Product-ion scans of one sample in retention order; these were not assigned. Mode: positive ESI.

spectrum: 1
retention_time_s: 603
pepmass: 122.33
mz_values: [110.54, 101.91, 80.81, 122.06, 103.91, 104.85]
intensity_values: [100.00, 68.80, 14.03, 7.50, 5.17, 4.20]

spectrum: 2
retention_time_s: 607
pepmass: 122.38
mz_values: [101.81, 110.68, 110.08, 122.19, 80.78, 104.00, 119.51, 104.97]
intensity_values: [100.00, 88.33, 28.96, 9.06, 7.93, 3.20, 2.58, 2.34]

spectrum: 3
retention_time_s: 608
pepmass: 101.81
mz_values: [90.36, 99.18, 81.37]
intensity_values: [100.00, 62.30, 4.43]

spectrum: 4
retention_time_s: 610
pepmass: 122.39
mz_values: [110.65, 101.91, 109.97, 122.12, 80.82, 103.92]
intensity_values: [100.00, 94.14, 20.42, 7.87, 6.16, 3.42]

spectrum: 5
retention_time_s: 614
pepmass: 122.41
mz_values: [101.86, 110.74, 110.10, 80.73, 122.12, 103.94, 119.45]
intensity_values: [100.00, 89.45, 22.73, 6.57, 5.91, 4.24, 2.50]

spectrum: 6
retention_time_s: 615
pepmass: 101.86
mz_values: [90.33, 99.17, 81.38, 101.90]
intensity_values: [100.00, 53.56, 5.84, 3.61]

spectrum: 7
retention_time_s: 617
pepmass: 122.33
mz_values: [110.62, 101.91, 80.81, 122.08, 103.97]
intensity_values: [100.00, 87.70, 13.02, 10.49, 6.01]

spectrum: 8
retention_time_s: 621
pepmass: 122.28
mz_values: [110.51, 101.91, 80.81, 122.01, 103.94, 104.95, 78.96, 89.95]
intensity_values: [100.00, 78.37, 25.32, 13.57, 9.75, 4.12, 2.90, 2.28]

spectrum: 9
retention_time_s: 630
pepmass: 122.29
mz_values: [110.66, 101.92, 80.70, 121.99, 103.96, 119.46, 90.00, 104.90]
intensity_values: [100.00, 77.88, 17.37, 12.18, 6.24, 2.89, 2.33, 2.06]

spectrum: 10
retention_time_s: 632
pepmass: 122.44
mz_values: [101.91, 110.76, 110.08, 122.14, 80.75, 103.95]
intensity_values: [100.00, 93.16, 24.43, 6.45, 5.27, 2.47]

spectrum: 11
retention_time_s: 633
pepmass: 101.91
mz_values: [90.28, 99.21, 101.98, 81.37]
intensity_values: [100.00, 50.68, 7.01, 2.79]

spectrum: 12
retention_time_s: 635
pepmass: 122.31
mz_values: [110.54, 101.92, 80.80, 122.11, 103.93, 104.95]
intensity_values: [100.00, 74.22, 16.76, 10.24, 5.60, 3.15]

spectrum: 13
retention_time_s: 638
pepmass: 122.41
mz_values: [101.90, 110.77, 110.12, 122.26, 80.78, 103.99, 104.92]
intensity_values: [100.00, 92.87, 24.15, 8.42, 6.81, 3.83, 2.15]

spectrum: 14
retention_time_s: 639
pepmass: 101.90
mz_values: [90.32, 99.29, 101.89, 81.32]
intensity_values: [100.00, 63.09, 3.12, 3.12]

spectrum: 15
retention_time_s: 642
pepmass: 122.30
mz_values: [101.95, 110.78, 110.17, 80.80, 122.01, 103.89, 104.89, 78.82, 89.92]
intensity_values: [100.00, 89.55, 36.65, 24.63, 16.61, 6.97, 4.97, 3.67, 3.53]

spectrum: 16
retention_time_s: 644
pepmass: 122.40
mz_values: [101.79, 110.65, 109.99, 122.12, 80.80, 103.87, 104.93]
intensity_values: [100.00, 95.65, 20.30, 8.80, 8.58, 3.14, 2.55]

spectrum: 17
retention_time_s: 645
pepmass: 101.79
mz_values: [90.32, 99.20, 81.39, 101.76]
intensity_values: [100.00, 41.21, 2.13, 2.03]

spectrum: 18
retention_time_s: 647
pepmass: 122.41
mz_values: [101.90, 110.71, 109.97, 122.16, 80.79, 103.97, 119.55]
intensity_values: [100.00, 96.04, 14.22, 9.22, 5.99, 2.57, 2.39]

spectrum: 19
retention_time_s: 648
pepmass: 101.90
mz_values: [90.36, 99.14, 81.35, 101.85]
intensity_values: [100.00, 41.38, 2.53, 2.05]

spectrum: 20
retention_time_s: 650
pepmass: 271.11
mz_values: [152.97, 271.15, 229.24, 253.14, 225.00, 247.10, 203.14, 144.98, 153.97, 243.11, 211.22, 118.99, 252.10, 247.92]
intensity_values: [100.00, 76.71, 31.74, 13.94, 11.42, 9.94, 8.94, 8.69, 7.31, 6.74, 6.08, 5.82, 5.08, 3.74]

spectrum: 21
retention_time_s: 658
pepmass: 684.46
mz_values: [429.22, 358.86, 355.20, 341.21, 325.14, 269.14, 285.12, 299.00]
intensity_values: [100.00, 46.90, 21.97, 9.83, 6.02, 2.72, 2.54, 2.26]

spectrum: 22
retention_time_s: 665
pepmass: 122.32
mz_values: [101.93, 110.78, 110.15, 80.76, 122.14, 103.90, 104.91]
intensity_values: [100.00, 98.78, 33.18, 17.00, 11.47, 4.34, 2.46]

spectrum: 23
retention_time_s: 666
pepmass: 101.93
mz_values: [90.33, 99.21, 81.27]
intensity_values: [100.00, 45.21, 4.83]

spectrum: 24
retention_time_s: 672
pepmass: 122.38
mz_values: [101.89, 110.78, 110.13, 122.16, 80.81, 103.92]
intensity_values: [100.00, 77.20, 31.69, 10.74, 8.53, 3.13]

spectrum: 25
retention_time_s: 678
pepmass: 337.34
mz_values: [283.11, 319.20, 295.13, 309.20, 284.21, 322.18, 320.30, 267.13, 296.15, 308.19, 310.32, 281.16, 323.28, 271.22]
intensity_values: [100.00, 68.07, 58.79, 35.57, 16.32, 16.22, 14.12, 11.28, 11.03, 8.49, 6.32, 5.59, 3.48, 2.96]

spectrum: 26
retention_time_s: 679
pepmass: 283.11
mz_values: [164.92, 255.22, 283.13, 256.20, 198.84, 120.98, 118.91, 266.00, 182.96, 265.18, 122.91, 227.17, 236.91, 181.18]
intensity_values: [100.00, 63.38, 29.10, 10.76, 10.63, 9.40, 9.15, 8.89, 8.04, 7.28, 6.59, 6.16, 5.41, 5.04]

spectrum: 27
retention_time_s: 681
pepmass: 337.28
mz_values: [283.12, 319.21, 295.14, 309.24, 284.11, 322.23, 320.30, 296.25, 267.16, 308.17, 281.13, 310.30, 291.29, 323.26]
intensity_values: [100.00, 71.73, 59.91, 28.52, 17.63, 16.77, 15.25, 11.43, 11.43, 10.55, 6.77, 5.98, 3.63, 2.53]

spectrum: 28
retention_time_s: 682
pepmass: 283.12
mz_values: [255.12, 165.01, 283.19, 121.01, 256.17, 183.11, 227.12, 199.12, 265.16, 165.90, 241.23, 237.13, 181.09, 184.18]
intensity_values: [100.00, 84.57, 62.60, 30.08, 26.20, 22.78, 20.17, 15.52, 15.49, 13.31, 12.10, 9.44, 8.11, 6.57]

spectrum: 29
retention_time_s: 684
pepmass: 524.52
mz_values: [465.40, 363.27, 466.37, 364.37, 307.14, 377.35, 295.21]
intensity_values: [100.00, 50.54, 16.64, 5.77, 3.91, 3.55, 2.96]

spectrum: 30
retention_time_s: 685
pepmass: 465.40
mz_values: [363.30, 309.26, 407.38, 365.34, 364.37, 295.22, 307.19, 351.29]
intensity_values: [100.00, 22.33, 11.61, 11.44, 11.37, 8.27, 8.02, 3.77]

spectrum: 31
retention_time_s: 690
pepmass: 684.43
mz_values: [429.30, 358.91, 355.18, 341.22, 325.14, 269.09, 342.86, 445.27]
intensity_values: [100.00, 49.34, 19.93, 9.63, 5.09, 3.22, 3.06, 2.20]

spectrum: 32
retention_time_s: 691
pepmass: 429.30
mz_values: [358.98, 341.13, 358.33, 343.15]
intensity_values: [100.00, 19.06, 16.38, 2.31]

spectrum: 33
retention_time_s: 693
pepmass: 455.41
mz_values: [365.24, 419.34, 366.33, 384.27, 437.36, 420.33, 311.22, 377.35, 395.37, 213.13, 401.38, 385.37, 347.18, 285.26]
intensity_values: [100.00, 55.52, 20.91, 18.91, 15.50, 14.14, 7.37, 6.82, 5.70, 4.97, 4.64, 4.48, 4.21, 4.00]

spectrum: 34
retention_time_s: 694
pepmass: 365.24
mz_values: [347.24, 213.05, 323.33, 348.25, 311.13, 186.94, 319.24, 337.16, 350.30, 305.27, 365.31, 170.98, 231.07, 214.13]
intensity_values: [100.00, 79.30, 15.73, 14.83, 14.15, 12.60, 8.17, 7.64, 7.32, 5.98, 5.93, 4.79, 4.41, 4.37]

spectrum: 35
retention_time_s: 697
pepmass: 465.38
mz_values: [309.28, 347.16, 351.30, 365.40, 407.45, 447.32, 363.39, 389.43, 409.38, 339.27, 448.38, 393.54, 319.17, 408.49]
intensity_values: [100.00, 64.16, 53.27, 42.70, 29.35, 25.20, 10.17, 9.63, 4.82, 4.10, 3.82, 3.28, 3.04, 2.76]

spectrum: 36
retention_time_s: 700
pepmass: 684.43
mz_values: [429.30, 358.87, 355.28, 341.21, 325.07, 269.07, 445.25]
intensity_values: [100.00, 47.68, 20.62, 10.21, 5.26, 2.61, 2.30]

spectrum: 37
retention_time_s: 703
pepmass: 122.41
mz_values: [110.70, 101.82, 109.90, 122.17, 80.83, 103.94]
intensity_values: [100.00, 90.14, 14.01, 9.07, 8.12, 3.07]

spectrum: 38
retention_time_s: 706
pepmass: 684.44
mz_values: [429.22, 358.97, 355.28, 341.15, 325.16, 269.13, 343.04, 285.14, 298.95]
intensity_values: [100.00, 42.33, 17.46, 11.27, 4.35, 3.61, 2.73, 2.42, 2.35]

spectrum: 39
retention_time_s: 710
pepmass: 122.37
mz_values: [101.84, 110.61, 109.89, 80.83, 122.14, 103.90]
intensity_values: [100.00, 95.36, 17.46, 10.74, 8.40, 2.33]

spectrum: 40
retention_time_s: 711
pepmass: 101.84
mz_values: [90.30, 99.28, 98.64]
intensity_values: [100.00, 43.68, 4.88]

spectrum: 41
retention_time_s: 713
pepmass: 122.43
mz_values: [101.89, 110.64, 110.03, 122.15, 80.83, 103.93]
intensity_values: [100.00, 97.71, 15.66, 9.85, 7.18, 2.42]

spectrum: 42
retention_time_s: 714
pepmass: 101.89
mz_values: [90.34, 99.21, 101.94, 81.34]
intensity_values: [100.00, 43.46, 2.91, 2.47]

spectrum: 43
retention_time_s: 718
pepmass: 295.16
mz_values: [267.15, 239.17, 177.01, 277.25, 172.93, 211.15, 249.08, 148.97, 145.02, 221.16, 225.14, 201.03, 295.21, 158.94]
intensity_values: [100.00, 60.35, 35.08, 31.03, 20.70, 9.35, 7.96, 5.56, 4.27, 4.08, 2.78, 2.67, 2.46, 2.35]

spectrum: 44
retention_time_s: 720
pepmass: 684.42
mz_values: [429.24, 358.90, 355.19, 341.13, 325.17, 269.00, 285.07, 299.02, 343.00]
intensity_values: [100.00, 47.00, 21.17, 10.11, 4.52, 3.49, 2.73, 2.50, 2.31]

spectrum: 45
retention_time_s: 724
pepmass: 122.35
mz_values: [101.92, 110.71, 110.06, 80.82, 122.12, 103.99]
intensity_values: [100.00, 92.04, 16.77, 12.24, 8.25, 3.85]

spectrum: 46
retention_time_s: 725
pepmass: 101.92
mz_values: [90.34, 99.19]
intensity_values: [100.00, 28.10]

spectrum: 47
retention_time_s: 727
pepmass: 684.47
mz_values: [429.23, 358.90, 355.27, 341.14, 325.17, 285.00, 269.03, 343.05]
intensity_values: [100.00, 45.41, 18.70, 9.24, 5.13, 2.92, 2.87, 2.22]

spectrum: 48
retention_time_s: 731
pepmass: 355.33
mz_values: [337.23, 283.13, 295.14, 338.34, 284.19, 309.32, 296.20, 319.30]
intensity_values: [100.00, 53.27, 29.61, 20.62, 7.33, 6.72, 4.86, 2.19]

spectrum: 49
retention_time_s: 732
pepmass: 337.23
mz_values: [295.18, 283.11, 319.21, 309.25, 322.20, 296.22, 284.27, 320.25, 267.07, 308.13, 310.28, 281.21, 323.31, 291.22]
intensity_values: [100.00, 56.45, 46.70, 38.82, 24.62, 9.61, 8.91, 8.33, 7.61, 6.88, 5.39, 5.11, 3.12, 2.22]

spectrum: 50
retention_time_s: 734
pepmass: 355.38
mz_values: [337.24, 283.13, 295.14, 338.23, 284.14, 309.26, 299.20, 296.16, 319.18]
intensity_values: [100.00, 58.45, 30.98, 21.68, 8.55, 7.31, 5.67, 5.18, 2.10]

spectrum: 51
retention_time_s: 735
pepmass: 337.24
mz_values: [295.17, 283.15, 319.22, 309.21, 322.24, 296.17, 284.23, 267.15, 320.22, 281.26, 308.35, 310.34, 323.37]
intensity_values: [100.00, 61.28, 53.71, 41.50, 28.52, 11.17, 8.28, 8.24, 7.14, 6.40, 6.20, 6.13, 3.65]

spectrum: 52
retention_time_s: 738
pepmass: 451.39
mz_values: [379.24, 393.41, 361.25, 377.32, 433.47, 401.40, 337.37, 419.37, 391.43, 343.25, 375.39, 383.39, 373.24, 415.48]
intensity_values: [100.00, 82.96, 59.47, 43.33, 30.22, 25.73, 19.46, 14.67, 14.27, 11.60, 9.97, 8.01, 7.31, 3.22]

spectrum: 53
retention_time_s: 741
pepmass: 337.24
mz_values: [283.14, 319.22, 295.18, 309.29, 322.23, 308.20, 267.18, 281.14, 271.29]
intensity_values: [100.00, 63.38, 58.30, 31.13, 16.17, 10.56, 9.06, 5.58, 2.62]

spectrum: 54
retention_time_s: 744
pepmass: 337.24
mz_values: [283.16, 319.21, 295.17, 309.17, 322.25, 267.22, 308.17, 281.24, 291.22, 271.07]
intensity_values: [100.00, 66.70, 62.45, 31.57, 18.15, 11.38, 11.19, 7.76, 2.77, 2.31]

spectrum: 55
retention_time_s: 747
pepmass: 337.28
mz_values: [283.13, 319.22, 295.16, 309.28, 322.29, 267.14, 308.23, 281.19, 291.19, 271.20, 293.22]
intensity_values: [100.00, 65.62, 59.96, 29.93, 13.85, 11.37, 8.76, 4.93, 2.80, 2.48, 2.02]

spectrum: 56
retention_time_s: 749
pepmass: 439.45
mz_values: [349.25, 403.33, 350.25, 368.27, 404.35, 421.36, 361.24, 295.14, 379.21, 385.36, 369.34, 285.27, 331.20, 213.11]
intensity_values: [100.00, 54.15, 22.36, 17.80, 13.28, 11.48, 7.79, 6.30, 6.15, 5.54, 4.10, 3.92, 3.67, 3.63]

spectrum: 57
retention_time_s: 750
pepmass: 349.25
mz_values: [331.29, 213.04, 295.20, 187.12, 332.34, 307.17, 214.09, 303.26, 349.38, 334.24, 289.20, 321.27, 158.97, 170.98]
intensity_values: [100.00, 85.89, 20.57, 17.00, 15.80, 14.56, 11.13, 10.06, 9.82, 8.78, 6.38, 5.26, 4.18, 3.88]

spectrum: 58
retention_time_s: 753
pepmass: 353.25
mz_values: [311.21, 335.22, 295.18, 325.29, 323.29, 283.21]
intensity_values: [100.00, 39.97, 11.44, 6.30, 3.20, 3.04]

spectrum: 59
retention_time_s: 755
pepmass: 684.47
mz_values: [429.21, 358.89, 355.27, 341.21, 325.07, 269.10, 285.06, 445.26, 342.85]
intensity_values: [100.00, 48.95, 19.56, 11.10, 5.41, 3.51, 2.30, 2.08, 2.06]

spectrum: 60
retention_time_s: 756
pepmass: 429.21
mz_values: [358.93, 341.21, 358.32, 343.19]
intensity_values: [100.00, 19.38, 13.24, 2.45]

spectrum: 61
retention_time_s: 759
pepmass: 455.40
mz_values: [399.30, 437.36, 419.39, 383.35, 400.39, 365.37]
intensity_values: [100.00, 78.52, 37.74, 6.82, 2.52, 2.17]

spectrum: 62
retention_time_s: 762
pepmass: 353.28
mz_values: [338.21, 295.15, 235.10, 239.07, 339.23, 335.21, 325.19, 353.32, 283.18, 296.16, 297.27, 267.24, 336.25, 307.19]
intensity_values: [100.00, 54.49, 34.79, 23.74, 22.07, 20.87, 17.90, 11.96, 9.02, 8.93, 8.67, 7.55, 6.93, 6.45]

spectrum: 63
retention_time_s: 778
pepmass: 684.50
mz_values: [429.21, 358.95, 355.26, 341.21, 325.19, 285.13, 269.08, 445.28]
intensity_values: [100.00, 47.14, 19.76, 10.00, 4.73, 3.26, 3.16, 2.67]

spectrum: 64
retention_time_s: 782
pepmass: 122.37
mz_values: [110.65, 101.91, 80.77, 122.12, 103.97, 109.38]
intensity_values: [100.00, 88.13, 10.21, 7.36, 5.71, 4.12]

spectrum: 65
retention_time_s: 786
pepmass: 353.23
mz_values: [311.20, 335.31, 295.23, 325.24, 323.31, 283.20]
intensity_values: [100.00, 39.40, 10.09, 5.51, 3.33, 2.46]

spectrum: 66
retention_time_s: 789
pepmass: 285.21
mz_values: [166.96, 229.11, 257.12, 267.19, 163.00, 144.89, 258.21, 239.16, 230.19, 168.01, 159.01, 268.22, 285.19, 211.11]
intensity_values: [100.00, 89.31, 59.28, 31.52, 30.25, 16.41, 11.89, 10.55, 8.97, 8.27, 6.98, 6.52, 6.04, 4.90]

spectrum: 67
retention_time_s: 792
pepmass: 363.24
mz_values: [188.98, 295.14, 279.14, 243.10, 335.32, 363.37, 307.25, 345.31, 289.14, 207.02, 251.23, 147.04, 160.89, 175.11]
intensity_values: [100.00, 29.47, 19.74, 16.65, 14.84, 10.93, 10.43, 9.78, 9.41, 6.03, 4.99, 4.65, 4.03, 3.42]

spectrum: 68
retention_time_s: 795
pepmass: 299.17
mz_values: [164.97, 271.13, 299.19, 243.16, 281.18, 253.15, 134.94, 136.95, 180.96, 257.15, 197.12, 215.10, 229.14, 227.15]
intensity_values: [100.00, 83.89, 42.19, 33.57, 27.86, 20.81, 15.03, 13.76, 11.52, 9.77, 7.42, 7.20, 6.38, 5.13]

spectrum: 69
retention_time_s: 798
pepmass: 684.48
mz_values: [429.23, 358.89, 355.22, 341.15, 325.14, 269.12, 445.25, 285.00, 343.11]
intensity_values: [100.00, 50.59, 20.47, 10.05, 5.04, 3.82, 2.66, 2.53, 2.24]

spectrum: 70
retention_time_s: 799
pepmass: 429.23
mz_values: [359.08, 358.44, 341.19, 343.10]
intensity_values: [100.00, 27.49, 22.07, 3.54]

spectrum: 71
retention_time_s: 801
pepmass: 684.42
mz_values: [429.30, 358.96, 355.20, 341.18, 325.17, 285.10, 445.29, 269.12]
intensity_values: [100.00, 47.39, 19.04, 9.70, 4.02, 2.60, 2.49, 2.28]

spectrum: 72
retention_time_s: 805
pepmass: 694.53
mz_values: [553.85, 497.63, 659.75, 353.48, 552.79, 677.32, 676.50, 335.47, 515.18, 261.35, 659.12, 539.90, 647.84, 551.83]
intensity_values: [100.00, 65.09, 39.55, 36.94, 29.05, 19.92, 14.39, 13.45, 12.54, 7.78, 6.15, 3.48, 3.02, 2.70]

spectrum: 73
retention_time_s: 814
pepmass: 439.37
mz_values: [421.32, 403.34, 383.28, 367.25, 349.33]
intensity_values: [100.00, 43.87, 19.64, 8.52, 2.66]

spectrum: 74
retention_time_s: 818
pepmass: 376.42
mz_values: [302.28, 293.28, 358.38, 209.13, 292.26, 275.30, 219.14, 210.20]
intensity_values: [100.00, 82.62, 27.73, 21.00, 11.50, 6.24, 3.44, 3.29]

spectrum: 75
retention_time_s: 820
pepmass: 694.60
mz_values: [353.38, 515.30, 497.59, 659.65, 261.32, 335.43, 677.24, 243.33, 514.67, 479.58, 461.48]
intensity_values: [100.00, 34.11, 27.49, 18.64, 18.20, 15.95, 12.51, 9.30, 9.05, 2.80, 2.05]

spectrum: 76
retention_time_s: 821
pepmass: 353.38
mz_values: [261.26, 243.30, 335.45, 279.33, 263.37, 163.12, 317.42, 187.10, 161.08, 201.19, 173.09, 177.17, 159.09, 137.06]
intensity_values: [100.00, 34.03, 27.98, 8.95, 6.51, 5.80, 4.77, 3.89, 3.69, 3.46, 3.30, 2.51, 2.42, 2.36]

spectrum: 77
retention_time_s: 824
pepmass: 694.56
mz_values: [353.44, 515.24, 553.85, 497.61, 261.33, 659.68, 335.45, 677.21, 243.29, 552.89, 514.57, 479.53, 676.44]
intensity_values: [100.00, 44.68, 34.74, 24.78, 19.57, 16.65, 16.22, 15.99, 8.54, 8.53, 5.07, 3.32, 2.58]

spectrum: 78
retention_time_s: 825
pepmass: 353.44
mz_values: [261.40, 335.49, 243.23, 279.39, 263.49, 163.07, 149.08, 215.28, 317.52, 223.25, 151.41, 173.26, 135.08, 177.19]
intensity_values: [100.00, 33.33, 27.00, 15.49, 8.93, 8.42, 7.45, 5.89, 4.28, 3.18, 2.87, 2.53, 2.26, 2.22]

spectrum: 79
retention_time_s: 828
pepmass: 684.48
mz_values: [429.31, 358.88, 355.25, 341.13, 325.16, 269.08, 285.04, 298.98, 666.88]
intensity_values: [100.00, 48.29, 21.69, 10.00, 5.50, 3.14, 2.82, 2.40, 2.06]

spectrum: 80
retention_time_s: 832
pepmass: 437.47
mz_values: [303.21, 304.25, 419.40, 407.41, 363.37, 377.30, 379.26, 259.23, 361.31, 408.47, 365.39, 273.25, 231.27]
intensity_values: [100.00, 13.02, 11.43, 8.69, 5.00, 3.52, 3.52, 3.38, 3.28, 2.73, 2.46, 2.42, 2.02]

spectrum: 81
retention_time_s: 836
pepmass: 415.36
mz_values: [118.93, 295.23, 277.22, 132.97, 247.11, 397.45, 279.12, 251.16, 126.87, 259.26, 151.05, 145.04]
intensity_values: [100.00, 45.92, 18.57, 17.30, 11.00, 7.18, 6.68, 6.17, 6.16, 3.98, 3.78, 3.50]

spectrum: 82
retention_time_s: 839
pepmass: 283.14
mz_values: [241.10, 255.07, 259.10, 213.05, 185.08, 242.19, 199.02, 152.99, 260.08, 265.13, 157.01, 256.18, 164.98, 227.12]
intensity_values: [100.00, 84.57, 82.42, 25.05, 13.20, 9.53, 9.34, 7.86, 7.67, 6.18, 6.10, 5.69, 4.38, 4.14]

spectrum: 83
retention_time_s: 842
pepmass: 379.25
mz_values: [189.06, 311.15, 361.40, 323.31, 295.24, 206.98, 243.17, 201.26, 305.29, 271.28, 351.39, 161.13, 135.01, 249.23]
intensity_values: [100.00, 28.39, 21.42, 20.92, 16.83, 8.71, 6.88, 6.58, 4.17, 4.16, 3.88, 3.83, 3.81, 2.88]

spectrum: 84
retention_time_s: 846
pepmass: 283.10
mz_values: [241.07, 259.18, 255.19, 164.97, 213.08, 283.19, 199.07, 265.20, 260.20, 185.08, 227.12, 242.09, 120.89, 211.17]
intensity_values: [100.00, 66.16, 50.44, 32.45, 20.28, 16.15, 14.48, 9.86, 9.54, 8.91, 8.75, 8.51, 6.09, 3.86]

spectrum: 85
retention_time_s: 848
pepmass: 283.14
mz_values: [255.10, 165.01, 283.14, 227.15, 120.90, 199.05, 183.11, 237.20, 265.21, 181.08, 136.92, 118.93, 171.07, 229.18]
intensity_values: [100.00, 99.12, 57.18, 23.73, 23.32, 16.75, 12.78, 11.12, 10.82, 7.12, 6.10, 4.98, 4.74, 4.68]

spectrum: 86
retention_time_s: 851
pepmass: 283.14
mz_values: [164.99, 255.24, 283.13, 120.92, 227.12, 265.19, 199.15, 237.23, 181.04, 183.08, 171.04, 229.08, 209.09, 187.01]
intensity_values: [100.00, 97.46, 45.36, 14.86, 13.85, 12.88, 12.19, 8.41, 7.29, 6.99, 6.07, 5.51, 5.43, 4.02]

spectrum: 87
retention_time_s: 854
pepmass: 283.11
mz_values: [255.11, 164.99, 283.11, 120.98, 227.10, 199.14, 237.19, 229.12, 265.14, 171.00, 183.01, 209.07, 118.96, 136.93]
intensity_values: [100.00, 92.68, 32.64, 20.85, 19.49, 15.48, 14.31, 12.17, 11.63, 10.69, 9.81, 7.72, 7.36, 5.20]

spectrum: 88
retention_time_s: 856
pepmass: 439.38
mz_values: [311.16, 365.26, 421.42, 353.26, 379.24, 383.31, 347.22, 312.25, 366.28, 367.27, 339.19, 422.47, 393.42, 354.36]
intensity_values: [100.00, 72.46, 33.15, 29.20, 22.16, 18.14, 17.00, 15.70, 13.50, 12.60, 9.39, 8.73, 7.50, 7.10]

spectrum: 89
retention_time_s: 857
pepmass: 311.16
mz_values: [293.16, 177.04, 265.20, 255.19, 283.19, 227.22, 311.26, 195.02, 209.21, 237.17, 181.05, 134.92, 294.24, 257.23]
intensity_values: [100.00, 56.79, 48.66, 46.66, 35.57, 32.42, 26.32, 19.90, 15.78, 15.59, 14.82, 14.26, 10.30, 9.55]

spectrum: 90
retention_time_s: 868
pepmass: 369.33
mz_values: [313.18, 351.27, 297.13, 309.18, 352.35, 298.21, 323.33, 310.23]
intensity_values: [100.00, 92.33, 60.35, 27.17, 17.81, 10.18, 6.14, 4.32]

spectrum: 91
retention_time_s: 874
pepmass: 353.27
mz_values: [299.15, 335.24, 311.21, 325.22, 338.25, 300.19, 336.34, 283.13, 219.17, 312.24, 324.13, 326.31, 297.23, 307.25]
intensity_values: [100.00, 68.90, 58.79, 38.62, 16.88, 15.48, 13.43, 10.64, 9.81, 9.53, 8.45, 7.71, 7.52, 4.50]

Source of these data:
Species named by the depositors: Cudrania tricuspidata
Study: Cudrania Other Instrument
Accession: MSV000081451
